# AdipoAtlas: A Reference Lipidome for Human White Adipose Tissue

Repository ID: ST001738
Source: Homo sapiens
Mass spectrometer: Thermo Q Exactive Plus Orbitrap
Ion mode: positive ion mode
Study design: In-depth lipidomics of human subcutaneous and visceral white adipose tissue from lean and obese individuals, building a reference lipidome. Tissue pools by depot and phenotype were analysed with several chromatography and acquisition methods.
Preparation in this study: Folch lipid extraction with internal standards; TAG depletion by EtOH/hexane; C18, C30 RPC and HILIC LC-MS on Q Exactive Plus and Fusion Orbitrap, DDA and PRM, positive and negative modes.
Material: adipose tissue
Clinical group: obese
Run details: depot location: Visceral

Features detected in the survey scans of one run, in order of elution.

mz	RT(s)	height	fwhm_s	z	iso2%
480.308	353	2.1e6	9	-	-
165.076	353	2.1e6	6	1	-
263.044	353	1.6e6	6	1	-
182.102	353	1.4e6	7	1	-
753.612	353	8.9e5	6	1	12
381.251	353	7.1e5	5	1	-
504.307	353	6.1e5	8	-	-
509.334	353	5.2e5	8	1	-
240.232	353	5.0e5	5	1	-
203.032	353	3.9e5	9	-	-
515.341	353	3.1e5	19	-	-
500.276	353	2.9e5	11	-	-
262.060	353	2.8e5	6	-	-
365.277	354	2.3e6	5	1	-
209.040	354	2.3e5	7	-	-
763.492	355	1.0e6	32	2	-
216.096	355	3.6e5	38	-	-
800.022	355	2.6e5	18	2	-
162.969	355	1.0e6	8	-	-
478.293	356	2.1e6	8	1	5
216.159	356	4.1e5	6	-	-
778.510	356	2.1e5	7	-	-
245.202	357	6.1e5	5	-	-
474.291	357	8.3e5	24	2	-
454.293	358	1.3e6	7	1	-
785.505	358	5.8e5	11	2	-
533.718	358	3.7e5	7	3	-
429.372	358	2.7e5	30	-	-
212.074	359	1.5e6	127	-	-
217.089	359	3.5e5	37	-	-
799.520	359	2.8e5	16	-	-
216.094	359	3.0e5	58	-	-
480.756	360	3.3e5	8	1	-
214.084	361	4.7e5	6	-	-
302.196	361	4.0e5	4	-	-
786.508	361	2.4e5	10	-	-
458.743	361	5.7e5	8	1	-
529.682	361	3.4e5	9	3	-
496.304	361	3.0e5	8	-	-
342.176	362	8.6e5	4	1	-
481.258	362	2.1e5	6	2	-
152.948	362	2.1e5	3	-	-
222.005	363	2.0e6	4	1	-
198.989	363	1.5e6	3	-	-
347.131	363	5.0e5	5	-	-
173.078	363	4.9e5	4	-	-
239.978	363	4.5e5	3	-	-
185.115	363	4.5e5	3	-	-
258.962	363	4.1e5	3	-	-
218.936	363	3.2e5	2	-	-
153.063	363	3.0e5	4	-	-
185.959	363	3.0e5	2	-	-
206.027	363	2.3e5	3	-	-
338.967	363	2.2e5	3	-	-
240.015	363	2.1e5	3	-	-
247.004	363	1.3e6	3	-	-
157.083	363	1.1e6	5	-	-
164.920	363	8.8e5	3	-	-
198.951	363	8.8e5	3	-	-
281.952	363	8.0e5	3	-	-
245.078	363	7.7e5	8	-	-
174.014	363	5.9e5	2	-	-
189.073	363	4.7e5	4	-	-
304.965	363	4.6e5	3	-	-
285.948	363	4.4e5	2	-	-
199.949	363	4.1e5	3	-	-
386.968	363	3.9e5	2	-	-
200.947	363	3.6e5	4	-	-
209.040	363	3.1e5	3	-	-
165.001	363	2.6e5	3	-	-
287.946	363	2.2e5	2	-	-
215.125	363	2.0e5	4	-	-
271.973	364	2.2e6	3	-	-
244.954	364	2.1e6	3	-	-
202.969	364	1.3e6	3	-	-
468.971	364	1.3e6	3	-	-
353.976	364	1.1e6	5	-	-
329.007	364	1.1e6	17	-	-
364.952	364	1.0e6	5	-	-
435.979	364	1.0e6	4	-	-
517.982	364	9.9e5	14	-	-
246.951	364	7.9e5	2	-	-
367.951	364	7.8e5	4	-	-
363.955	364	7.5e5	11	-	-
189.970	364	5.4e5	3	-	-
369.113	364	5.0e5	2	-	-
171.099	364	4.2e5	3	-	-
445.957	364	3.1e5	2	-	-
575.016	364	3.1e5	2	-	-
479.246	364	2.5e5	3	-	-
444.960	364	1.5e6	4	-	-
228.983	364	1.3e6	4	-	-
736.961	364	1.3e6	11	-	-
526.963	364	1.1e6	16	-	-
572.966	364	7.5e5	6	-	-
326.957	364	6.8e5	5	-	-
599.985	364	6.5e5	3	-	-
632.977	364	6.2e5	12	-	-
681.987	364	5.3e5	3	-	-
411.010	364	5.3e5	7	-	-
